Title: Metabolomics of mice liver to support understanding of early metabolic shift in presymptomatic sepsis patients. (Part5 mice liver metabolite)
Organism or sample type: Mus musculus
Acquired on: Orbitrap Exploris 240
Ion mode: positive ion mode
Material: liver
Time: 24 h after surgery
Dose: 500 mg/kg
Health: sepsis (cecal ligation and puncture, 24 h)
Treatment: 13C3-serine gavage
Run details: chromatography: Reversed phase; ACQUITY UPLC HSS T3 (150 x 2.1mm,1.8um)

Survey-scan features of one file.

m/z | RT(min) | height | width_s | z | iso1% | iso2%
86.096 | 4.60 | 1.1e6 | 3 | 1 | 6 | -
262.140 | 4.60 | 1.1e6 | 3 | 1 | 12 | -
344.147 | 4.60 | 7.8e5 | 3 | - | - | -
255.132 | 4.60 | 3.7e5 | 2 | - | - | -
215.139 | 4.60 | 2.8e5 | 3 | - | - | -
489.146 | 4.61 | 1.1e6 | 3 | - | - | -
117.959 | 4.61 | 1.0e6 | 7 | - | - | -
150.058 | 4.61 | 6.5e5 | 3 | 1 | 8 | -
283.033 | 4.61 | 6.3e5 | 3 | - | - | -
345.002 | 4.61 | 6.0e5 | 3 | 1 | 11 | -
133.050 | 4.61 | 5.7e5 | 3 | - | - | -
468.220 | 4.61 | 4.2e5 | 3 | - | - | -
543.065 | 4.61 | 3.6e5 | 3 | - | - | -
114.032 | 4.61 | 2.0e5 | 3 | - | - | -
444.926 | 4.61 | 1.9e5 | 3 | - | - | -
215.103 | 4.62 | 9.2e5 | 4 | 1 | 10 | -
90.055 | 4.62 | 7.0e5 | 3 | - | - | -
255.095 | 4.62 | 4.2e5 | 3 | - | - | -
217.118 | 4.62 | 4.1e5 | 3 | - | - | -
241.080 | 4.62 | 3.5e5 | 3 | - | - | -
219.097 | 4.62 | 3.2e5 | 2 | - | - | -
120.066 | 4.62 | 2.6e5 | 3 | - | - | -
402.246 | 4.62 | 2.5e5 | 5 | - | - | -
130.050 | 4.62 | 2.3e5 | 3 | - | - | -
277.103 | 4.62 | 2.1e5 | 3 | - | - | -
341.146 | 4.63 | 4.1e5 | 3 | - | - | -
222.656 | 4.63 | 3.7e5 | 3 | - | - | -
248.653 | 4.63 | 1.8e5 | 3 | - | - | -
278.117 | 4.64 | 1.4e6 | 3 | 1 | 11 | -
260.106 | 4.64 | 3.2e5 | 3 | - | - | -
261.090 | 4.64 | 2.5e5 | 3 | - | - | -
331.234 | 4.64 | 2.3e5 | 3 | - | - | -
232.129 | 4.66 | 9.9e5 | 3 | 1 | 12 | -
287.669 | 4.66 | 8.1e5 | 3 | 2 | 27 | -
214.119 | 4.66 | 7.4e5 | 3 | - | - | -
268.500 | 4.66 | 3.3e5 | 3 | - | - | -
86.060 | 4.66 | 2.9e5 | 3 | - | - | -
338.075 | 4.67 | 1.7e6 | 3 | - | - | -
118.086 | 4.67 | 9.4e5 | 7 | - | - | -
112.051 | 4.67 | 5.3e5 | 3 | - | - | -
288.659 | 4.67 | 5.0e5 | 2 | - | - | -
576.310 | 4.67 | 4.3e5 | 3 | - | - | -
373.256 | 4.67 | 4.1e5 | 3 | - | - | -
196.181 | 4.67 | 2.8e5 | 2 | - | - | -
383.138 | 4.68 | 8.4e5 | 3 | 1 | 21 | -
282.142 | 4.68 | 4.1e5 | 3 | - | - | -
495.256 | 4.68 | 3.9e5 | 3 | 1 | 28 | -
147.076 | 4.68 | 2.9e5 | 3 | - | - | -
243.134 | 4.68 | 2.4e5 | 3 | - | - | -
586.848 | 4.68 | 2.3e5 | 3 | 2 | 53 | -
327.682 | 4.69 | 8.8e5 | 3 | 2 | 31 | -
235.129 | 4.69 | 3.5e5 | 3 | - | - | -
418.266 | 4.69 | 1.9e5 | 3 | - | - | -
303.166 | 4.70 | 9.0e5 | 3 | - | - | -
291.648 | 4.70 | 8.5e5 | 3 | 2 | 35 | -
582.288 | 4.70 | 7.8e5 | 3 | 1 | 26 | -
359.204 | 4.70 | 3.8e5 | 3 | - | - | -
222.656 | 4.70 | 3.5e5 | 3 | - | - | -
265.085 | 4.70 | 1.8e5 | 3 | - | - | -
325.148 | 4.71 | 3.6e5 | 3 | - | - | -
307.025 | 4.72 | 7.3e5 | 3 | 1 | 12 | 46
299.693 | 4.72 | 6.3e5 | 3 | - | - | -
347.028 | 4.72 | 2.8e5 | 3 | - | - | -
345.028 | 4.72 | 2.3e5 | 3 | - | - | -
306.166 | 4.72 | 2.0e5 | 2 | - | - | -
215.139 | 4.73 | 1.9e6 | 4 | 1 | 10 | -
145.050 | 4.73 | 1.1e6 | 3 | 1 | 6 | -
203.103 | 4.73 | 2.6e5 | 3 | - | - | -
119.959 | 4.73 | 1.9e5 | 82 | - | - | -
225.085 | 4.73 | 1.8e5 | 3 | - | - | -
251.106 | 4.74 | 1.1e6 | 3 | - | - | -
117.959 | 4.74 | 9.5e5 | 9 | - | - | -
86.096 | 4.74 | 7.9e5 | 4 | - | - | -
279.137 | 4.74 | 5.5e5 | 4 | 1 | 11 | -
163.123 | 4.74 | 4.6e5 | 3 | - | - | -
374.240 | 4.74 | 3.9e5 | 3 | - | - | -
420.202 | 4.74 | 3.0e5 | 3 | - | - | -
90.055 | 4.74 | 2.6e5 | 4 | - | - | -
258.174 | 4.74 | 2.4e5 | 3 | - | - | -
416.262 | 4.74 | 2.3e5 | 3 | - | - | -
653.359 | 4.74 | 2.0e5 | 3 | - | - | -
85.028 | 4.74 | 1.9e5 | 5 | - | - | -
245.113 | 4.74 | 1.8e5 | 3 | - | - | -
269.161 | 4.76 | 2.8e5 | 3 | - | - | -
255.132 | 4.76 | 2.7e5 | 3 | - | - | -
318.166 | 4.76 | 2.3e5 | 4 | 1 | 16 | -
500.319 | 4.77 | 6.1e5 | 3 | 2 | 44 | -
267.134 | 4.77 | 3.0e5 | 2 | - | - | -
303.161 | 4.77 | 2.8e5 | 2 | - | - | -
219.712 | 4.78 | 9.8e5 | 3 | 2 | 29 | -
443.801 | 4.78 | 8.8e5 | 3 | 2 | 42 | -
80.049 | 4.78 | 8.7e5 | 50 | - | - | -
377.197 | 4.78 | 5.0e5 | 3 | - | - | -
296.203 | 4.78 | 3.8e5 | 3 | - | - | -
265.182 | 4.78 | 3.7e5 | 3 | - | - | -
286.187 | 4.78 | 3.3e5 | 3 | - | - | -
402.240 | 4.78 | 2.8e5 | 3 | - | - | -
324.195 | 4.78 | 2.3e5 | 3 | - | - | -
233.113 | 4.79 | 1.2e6 | 3 | 1 | 11 | -
427.230 | 4.79 | 7.3e5 | 3 | - | - | -
166.072 | 4.79 | 5.4e5 | 3 | - | - | -
300.084 | 4.79 | 5.2e5 | 3 | - | - | -
202.107 | 4.79 | 1.8e5 | 3 | - | - | -
488.265 | 4.80 | 5.4e5 | 3 | 2 | 50 | -
97.028 | 4.80 | 4.9e5 | 3 | - | - | -
278.676 | 4.80 | 3.7e5 | 3 | - | - | -
398.222 | 4.80 | 2.9e5 | 3 | - | - | -
276.156 | 4.80 | 2.6e5 | 3 | - | - | -
167.091 | 4.80 | 2.4e5 | 18 | - | - | -
227.032 | 4.80 | 2.1e5 | 2 | - | - | -
72.044 | 4.81 | 1.2e6 | 3 | - | - | -
114.055 | 4.81 | 9.0e5 | 3 | - | - | -
229.155 | 4.81 | 4.2e5 | 3 | - | - | -
290.135 | 4.81 | 3.8e5 | 3 | - | - | -
407.207 | 4.81 | 2.0e5 | 3 | - | - | -
408.711 | 4.82 | 1.9e6 | 3 | 2 | 37 | -
245.161 | 4.82 | 1.4e6 | 3 | - | - | -
302.182 | 4.82 | 3.2e5 | 3 | - | - | -
236.128 | 4.82 | 3.1e5 | 12 | 1 | 13 | -
272.810 | 4.82 | 2.0e5 | 3 | - | - | -
452.770 | 4.82 | 1.8e5 | 3 | 2 | 49 | -
331.234 | 4.82 | 1.8e5 | 3 | - | - | -
261.661 | 4.84 | 4.2e5 | 4 | 2 | 36 | -
279.137 | 4.84 | 3.7e5 | 3 | - | - | -
445.277 | 4.84 | 3.0e5 | 3 | - | - | -
238.093 | 4.85 | 5.7e5 | 4 | - | - | -
174.124 | 4.85 | 4.0e5 | 2 | - | - | -
416.262 | 4.85 | 3.5e5 | 4 | 1 | 17 | -
260.075 | 4.85 | 1.9e5 | 3 | - | - | -
215.103 | 4.86 | 7.4e5 | 3 | - | - | -
359.265 | 4.86 | 3.2e5 | 3 | - | - | -
311.124 | 4.86 | 2.8e5 | 3 | - | - | -
386.113 | 4.86 | 2.2e5 | 3 | 1 | 26 | -
222.656 | 4.86 | 2.1e5 | 3 | - | - | -
407.251 | 4.87 | 9.4e5 | 3 | 2 | 38 | -
252.159 | 4.87 | 9.3e5 | 10 | 1 | 15 | -
345.213 | 4.87 | 4.8e5 | 2 | - | - | -
347.192 | 4.87 | 2.6e5 | 3 | 1 | 13 | -
74.060 | 4.87 | 2.6e5 | 67 | - | - | -
205.118 | 4.88 | 1.2e6 | 3 | 1 | 9 | -
256.097 | 4.88 | 2.2e5 | 3 | - | - | -
260.160 | 4.88 | 2.0e5 | 4 | - | - | -
317.218 | 4.88 | 1.8e5 | 3 | - | - | -
196.097 | 4.90 | 3.0e5 | 2 | - | - | -
293.693 | 4.90 | 2.6e5 | 2 | - | - | -
317.182 | 4.90 | 2.3e5 | 3 | - | - | -
358.712 | 4.90 | 2.0e5 | 3 | - | - | -
375.235 | 4.90 | 1.8e5 | 3 | - | - | -
271.065 | 4.91 | 1.3e6 | 3 | 1 | 10 | -
217.057 | 4.91 | 6.1e5 | 3 | - | - | -
174.051 | 4.91 | 5.0e5 | 3 | - | - | -
254.038 | 4.91 | 4.1e5 | 3 | - | - | -
435.202 | 4.91 | 3.0e5 | 3 | - | - | -
345.225 | 4.91 | 2.4e5 | 3 | - | - | -
287.039 | 4.91 | 2.4e5 | 3 | - | - | -
376.172 | 4.91 | 2.0e5 | 3 | - | - | -
322.203 | 4.91 | 1.9e5 | 3 | - | - | -
164.057 | 4.92 | 8.5e5 | 3 | - | - | -
359.240 | 4.92 | 5.7e5 | 3 | - | - | -
165.041 | 4.92 | 5.3e5 | 3 | - | - | -
457.277 | 4.92 | 3.9e5 | 3 | 1 | 29 | -
451.738 | 4.92 | 3.5e5 | 3 | 2 | 56 | -
276.155 | 4.92 | 2.9e5 | 3 | - | - | -
389.239 | 4.92 | 2.6e5 | 4 | 1 | 16 | -
260.197 | 4.93 | 1.8e6 | 3 | 1 | 13 | -
175.048 | 4.93 | 1.3e6 | 3 | 1 | 9 | -
168.066 | 4.93 | 7.5e5 | 3 | - | - | -
323.193 | 4.93 | 3.8e5 | 3 | 2 | 33 | -
251.064 | 4.93 | 3.7e5 | 3 | - | - | -
545.796 | 4.93 | 2.5e5 | 3 | 2 | 54 | -
136.039 | 4.93 | 2.3e5 | 2 | - | - | -
113.035 | 4.93 | 2.2e5 | 3 | - | - | -
253.118 | 4.94 | 1.1e6 | 3 | 1 | 15 | -
430.241 | 4.94 | 4.8e5 | 3 | - | - | -
291.672 | 4.94 | 3.8e5 | 3 | - | - | -
359.265 | 4.94 | 3.7e5 | 3 | - | - | -
238.144 | 4.94 | 2.8e5 | 14 | - | - | -
311.665 | 4.94 | 2.8e5 | 2 | - | - | -
278.125 | 4.94 | 2.1e5 | 3 | - | - | -
166.050 | 4.94 | 1.9e5 | 3 | - | - | -
262.165 | 4.95 | 4.2e5 | 3 | - | - | -
251.106 | 4.95 | 3.0e5 | 3 | - | - | -
174.124 | 4.95 | 2.3e5 | 3 | - | - | -
432.220 | 4.95 | 2.2e5 | 3 | - | - | -
176.092 | 4.97 | 3.3e5 | 3 | - | - | -
482.236 | 4.98 | 1.1e6 | 3 | 1 | 21 | -
292.133 | 4.98 | 3.2e5 | 3 | - | - | -
231.134 | 4.98 | 2.8e5 | 3 | - | - | -
239.103 | 4.99 | 2.0e6 | 3 | 1 | 11 | -
667.358 | 4.99 | 1.0e6 | 3 | 2 | 63 | -
478.108 | 4.99 | 6.4e5 | 3 | 1 | 33 | -
385.129 | 4.99 | 4.6e5 | 3 | - | - | -
463.213 | 4.99 | 2.8e5 | 3 | 3 | 67 | -
136.076 | 4.99 | 2.6e5 | 3 | - | - | -
244.129 | 5.00 | 5.0e5 | 3 | - | - | -
225.121 | 5.00 | 4.1e5 | 2 | - | - | -
291.119 | 5.00 | 3.3e5 | 3 | - | - | -
273.108 | 5.00 | 2.2e5 | 3 | - | - | -
222.112 | 5.01 | 1.0e6 | 13 | - | - | -
320.170 | 5.01 | 5.5e5 | 3 | 1 | 14 | -
268.104 | 5.01 | 5.1e5 | 3 | - | - | -
467.267 | 5.01 | 4.9e5 | 3 | 2 | 44 | -
147.047 | 5.01 | 4.7e5 | 3 | - | - | -
263.124 | 5.01 | 3.7e5 | 3 | - | - | -
164.074 | 5.01 | 2.8e5 | 3 | - | - | -
431.141 | 5.02 | 1.4e6 | 3 | - | - | -
246.145 | 5.02 | 2.9e5 | 2 | - | - | -
340.198 | 5.02 | 2.0e5 | 3 | - | - | -
253.505 | 5.03 | 1.0e6 | 3 | 3 | 42 | -
436.272 | 5.03 | 7.2e5 | 3 | 2 | 44 | -
359.265 | 5.03 | 4.4e5 | 3 | - | - | -
437.251 | 5.03 | 3.1e5 | 3 | 1 | 25 | -
406.712 | 5.03 | 2.3e5 | 3 | - | - | -
398.156 | 5.03 | 2.1e5 | 3 | - | - | -
632.841 | 5.03 | 1.8e5 | 2 | - | - | -
444.229 | 5.04 | 1.7e6 | 3 | 2 | 50 | -
359.240 | 5.04 | 1.3e6 | 3 | 1 | 19 | -
471.220 | 5.04 | 1.0e6 | 3 | 1 | 29 | -
387.271 | 5.04 | 9.0e5 | 3 | - | - | -
515.192 | 5.04 | 8.4e5 | 3 | 1 | 32 | -
140.056 | 5.04 | 7.8e5 | 2 | - | - | -
446.272 | 5.04 | 7.7e5 | 3 | 1 | 20 | -
513.794 | 5.04 | 6.6e5 | 3 | - | - | -
374.719 | 5.04 | 3.0e5 | 3 | - | - | -
482.188 | 5.04 | 2.5e5 | 3 | - | - | -
153.066 | 5.06 | 1.6e6 | 3 | 1 | 10 | -
575.125 | 5.06 | 9.5e5 | 3 | 1 | 40 | -
138.043 | 5.06 | 5.8e5 | 4 | 1 | 8 | -
272.098 | 5.06 | 4.5e5 | 3 | - | - | -
369.013 | 5.06 | 4.4e5 | 3 | 1 | 22 | -
409.220 | 5.06 | 3.8e5 | 2 | - | - | -
141.059 | 5.06 | 3.3e5 | 3 | - | - | -
358.712 | 5.06 | 3.0e5 | 3 | - | - | -
637.093 | 5.06 | 2.4e5 | 3 | - | - | -
389.239 | 5.06 | 2.4e5 | 3 | - | - | -
187.108 | 5.06 | 2.1e5 | 3 | - | - | -
459.268 | 5.06 | 1.9e5 | 3 | - | - | -
310.176 | 5.07 | 1.7e6 | 8 | 1 | 17 | -
307.044 | 5.07 | 1.3e6 | 5 | 1 | 19 | 10
217.118 | 5.07 | 6.3e5 | 3 | - | - | -
599.091 | 5.07 | 3.6e5 | 3 | 1 | 34 | 40
442.769 | 5.07 | 3.3e5 | 3 | - | - | -
258.145 | 5.07 | 3.2e5 | 3 | - | - | -
375.235 | 5.07 | 2.6e5 | 3 | - | - | -
388.256 | 5.07 | 2.4e5 | 3 | - | - | -
129.055 | 5.07 | 1.8e5 | 5 | - | - | -
313.126 | 5.07 | 1.8e5 | 3 | - | - | -
274.176 | 5.08 | 8.6e5 | 5 | 1 | 17 | -
417.246 | 5.08 | 7.3e5 | 4 | 1 | 21 | -
201.123 | 5.08 | 6.1e5 | 3 | - | - | -
542.623 | 5.08 | 4.9e5 | 3 | 3 | 81 | -
316.187 | 5.08 | 4.6e5 | 3 | - | - | -
502.785 | 5.08 | 2.2e5 | 3 | 2 | 58 | -
223.118 | 5.09 | 9.6e5 | 22 | 1 | 11 | -
345.225 | 5.09 | 5.5e5 | 3 | - | - | -
315.095 | 5.09 | 4.0e5 | 3 | - | - | -
314.091 | 5.09 | 3.5e5 | 3 | - | - | -
430.223 | 5.09 | 2.8e5 | 3 | 2 | 35 | -
199.144 | 5.09 | 2.8e5 | 3 | - | - | -
316.098 | 5.09 | 2.6e5 | 2 | - | - | -
466.237 | 5.09 | 1.8e5 | 3 | - | - | -
222.079 | 5.10 | 1.6e6 | 3 | 1 | 9 | -
269.113 | 5.10 | 5.5e5 | 3 | - | - | -
205.053 | 5.10 | 4.6e5 | 2 | - | - | -
374.240 | 5.10 | 3.0e5 | 3 | - | - | -
315.596 | 5.10 | 2.7e5 | 3 | - | - | -
333.156 | 5.10 | 2.0e5 | 3 | - | - | -
434.219 | 5.10 | 1.9e5 | 3 | - | - | -
145.050 | 5.10 | 1.8e5 | 3 | - | - | -
284.099 | 5.11 | 8.6e5 | 3 | - | - | -
152.057 | 5.11 | 7.5e5 | 3 | - | - | -
331.198 | 5.12 | 1.3e6 | 3 | - | - | -
326.182 | 5.12 | 8.6e5 | 3 | 1 | 15 | -
490.599 | 5.12 | 6.3e5 | 3 | 3 | 63 | -
332.182 | 5.12 | 3.8e5 | 3 | 1 | 12 | -
302.135 | 5.12 | 3.3e5 | 3 | - | - | -
331.234 | 5.12 | 3.2e5 | 3 | - | - | -
284.124 | 5.12 | 3.1e5 | 3 | - | - | -
654.321 | 5.12 | 2.2e5 | 3 | - | - | -
342.127 | 5.12 | 2.2e5 | 3 | - | - | -
290.171 | 5.12 | 1.8e5 | 5 | - | - | -
508.288 | 5.13 | 1.6e6 | 3 | 1 | 26 | -
144.065 | 5.13 | 1.2e6 | 3 | - | - | -
204.087 | 5.13 | 8.1e5 | 3 | - | - | -
225.121 | 5.13 | 6.3e5 | 3 | - | - | -
401.214 | 5.13 | 6.0e5 | 3 | 1 | 21 | -
347.229 | 5.13 | 4.6e5 | 5 | - | - | -
430.230 | 5.13 | 4.5e5 | 2 | - | - | -
226.069 | 5.13 | 3.0e5 | 3 | - | - | -
254.647 | 5.13 | 2.9e5 | 3 | - | - | -
186.076 | 5.13 | 2.8e5 | 3 | - | - | -
471.592 | 5.13 | 2.7e5 | 3 | 3 | 81 | -
471.220 | 5.13 | 2.6e5 | 3 | - | - | -
89.060 | 5.14 | 8.0e5 | 3 | - | - | -
246.145 | 5.14 | 7.1e5 | 3 | - | - | -
280.129 | 5.14 | 6.8e5 | 3 | - | - | -
221.642 | 5.14 | 6.4e5 | 3 | 2 | 18 | -
409.219 | 5.14 | 4.4e5 | 3 | 1 | 17 | -
363.170 | 5.14 | 4.2e5 | 3 | - | - | -
387.271 | 5.14 | 3.2e5 | 3 | - | - | -
348.070 | 5.14 | 2.9e5 | 3 | - | - | -
332.170 | 5.14 | 2.3e5 | 3 | - | - | -
494.746 | 5.14 | 2.2e5 | 3 | 2 | 82 | -
395.193 | 5.14 | 2.2e5 | 2 | - | - | -
239.103 | 5.14 | 2.2e5 | 3 | - | - | -
173.078 | 5.14 | 2.0e5 | 3 | - | - | -
320.170 | 5.14 | 1.9e5 | 3 | - | - | -
442.278 | 5.14 | 1.8e5 | 3 | - | - | -
296.124 | 5.16 | 5.5e5 | 3 | - | - | -
588.310 | 5.16 | 4.6e5 | 3 | 1 | 26 | -
241.118 | 5.16 | 4.1e5 | 2 | - | - | -
317.218 | 5.16 | 3.3e5 | 3 | - | - | -
240.134 | 5.16 | 3.2e5 | 2 | - | - | -
258.145 | 5.16 | 3.1e5 | 3 | - | - | -
496.927 | 5.16 | 2.1e5 | 5 | 3 | 86 | -
286.176 | 5.16 | 1.9e5 | 3 | - | - | -
381.213 | 5.17 | 3.4e5 | 3 | - | - | -
245.113 | 5.17 | 2.2e5 | 3 | - | - | -
292.169 | 5.18 | 9.7e5 | 3 | - | - | -
293.113 | 5.18 | 6.2e5 | 3 | 1 | 16 | -
330.201 | 5.18 | 4.8e5 | 3 | - | - | -
159.029 | 5.18 | 3.2e5 | 3 | - | - | -
371.685 | 5.18 | 2.6e5 | 3 | - | - | -
236.128 | 5.18 | 2.4e5 | 10 | 1 | 16 | -
253.118 | 5.19 | 1.6e6 | 3 | 1 | 15 | -
271.092 | 5.19 | 1.2e6 | 3 | - | - | -
166.050 | 5.19 | 7.9e5 | 3 | - | - | -
499.287 | 5.19 | 6.1e5 | 3 | 1 | 26 | -
90.055 | 5.19 | 6.0e5 | 3 | - | - | -
275.075 | 5.19 | 5.5e5 | 3 | - | - | -
243.183 | 5.19 | 4.1e5 | 3 | - | - | -
168.065 | 5.19 | 3.5e5 | 3 | - | - | -
345.213 | 5.19 | 3.5e5 | 3 | - | - | -
114.055 | 5.19 | 3.1e5 | 3 | - | - | -
293.075 | 5.19 | 2.9e5 | 3 | - | - | -
215.660 | 5.19 | 2.6e5 | 4 | - | - | -
276.155 | 5.19 | 2.1e5 | 3 | - | - | -
430.278 | 5.19 | 2.0e5 | 3 | - | - | -
182.081 | 5.19 | 2.0e5 | 3 | - | - | -
274.140 | 5.19 | 1.9e5 | 3 | - | - | -
203.102 | 5.19 | 1.8e5 | 3 | - | - | -
595.783 | 5.20 | 7.9e5 | 3 | 2 | 62 | -
99.044 | 5.20 | 3.8e5 | 3 | - | - | -
308.158 | 5.20 | 3.5e5 | 3 | - | - | -
799.395 | 5.20 | 3.4e5 | 3 | 1 | 36 | -
334.690 | 5.20 | 2.6e5 | 3 | - | - | -
566.302 | 5.20 | 1.8e5 | 3 | - | - | -
535.218 | 5.21 | 1.4e6 | 3 | 1 | 24 | -
388.219 | 5.21 | 5.4e5 | 3 | - | - | -
452.617 | 5.21 | 4.3e5 | 3 | 3 | 76 | -
387.271 | 5.21 | 3.9e5 | 3 | 1 | 20 | -
678.422 | 5.21 | 2.6e5 | 3 | 2 | 55 | -
539.941 | 5.21 | 2.4e5 | 5 | 3 | 70 | -
411.192 | 5.21 | 2.1e5 | 3 | 2 | 68 | -
301.703 | 5.21 | 2.0e5 | 3 | - | - | -
556.309 | 5.22 | 1.6e6 | 3 | 1 | 27 | -
208.133 | 5.22 | 1.0e6 | 5 | 1 | 13 | -
292.129 | 5.22 | 3.4e5 | 3 | - | - | -
244.191 | 5.22 | 3.0e5 | 3 | - | - | -
331.234 | 5.24 | 4.4e5 | 3 | - | - | -
392.264 | 5.24 | 3.5e5 | 3 | 2 | 51 | -
644.300 | 5.24 | 2.6e5 | 3 | - | - | -
351.203 | 5.24 | 1.9e5 | 3 | - | - | -
72.081 | 5.25 | 1.9e6 | 3 | 1 | 4 | -
211.105 | 5.25 | 1.1e6 | 3 | 1 | 10 | -
183.113 | 5.25 | 4.9e5 | 3 | - | - | -
544.320 | 5.25 | 3.7e5 | 3 | - | - | -
230.127 | 5.25 | 2.6e5 | 3 | - | - | -
823.922 | 5.26 | 1.3e6 | 3 | 2 | 93 | -
288.144 | 5.26 | 6.0e5 | 3 | - | - | -
548.804 | 5.26 | 4.4e5 | 3 | 2 | 55 | -
567.590 | 5.26 | 4.1e5 | 3 | 3 | 77 | -
152.057 | 5.26 | 3.8e5 | 3 | - | - | -
239.648 | 5.26 | 3.4e5 | 3 | - | - | -
324.192 | 5.26 | 2.8e5 | 2 | - | - | -
556.944 | 5.26 | 2.1e5 | 3 | 3 | 99 | -
69.034 | 5.26 | 1.9e5 | 3 | - | - | -
260.161 | 5.27 | 1.2e6 | 3 | 1 | 11 | -
283.129 | 5.27 | 6.0e5 | 3 | - | - | -
171.113 | 5.27 | 5.0e5 | 3 | - | - | -
415.719 | 5.27 | 4.3e5 | 3 | 2 | 48 | -
282.142 | 5.27 | 4.3e5 | 3 | - | - | -
553.297 | 5.27 | 3.5e5 | 2 | - | - | -
120.066 | 5.27 | 3.3e5 | 3 | - | - | -
241.116 | 5.27 | 3.1e5 | 3 | - | - | -
283.176 | 5.28 | 3.9e5 | 3 | - | - | -
165.031 | 5.28 | 2.7e5 | 8 | - | - | -
432.257 | 5.28 | 2.6e5 | 3 | 1 | 25 | -
413.138 | 5.29 | 6.4e5 | 3 | - | - | -
551.312 | 5.29 | 6.0e5 | 3 | 2 | 62 | -
240.102 | 5.29 | 5.3e5 | 3 | - | - | -
462.220 | 5.29 | 5.1e5 | 3 | - | - | -
333.192 | 5.29 | 4.5e5 | 3 | - | - | -
245.100 | 5.29 | 4.2e5 | 7 | - | - | -
431.225 | 5.29 | 3.0e5 | 3 | - | - | -
758.343 | 5.29 | 1.9e5 | 3 | - | - | -
235.111 | 5.30 | 2.0e6 | 3 | 1 | 10 | -
392.203 | 5.30 | 1.0e6 | 3 | 3 | 65 | -
346.197 | 5.30 | 8.0e5 | 3 | - | - | -
867.438 | 5.30 | 7.2e5 | 3 | 2 | 89 | -
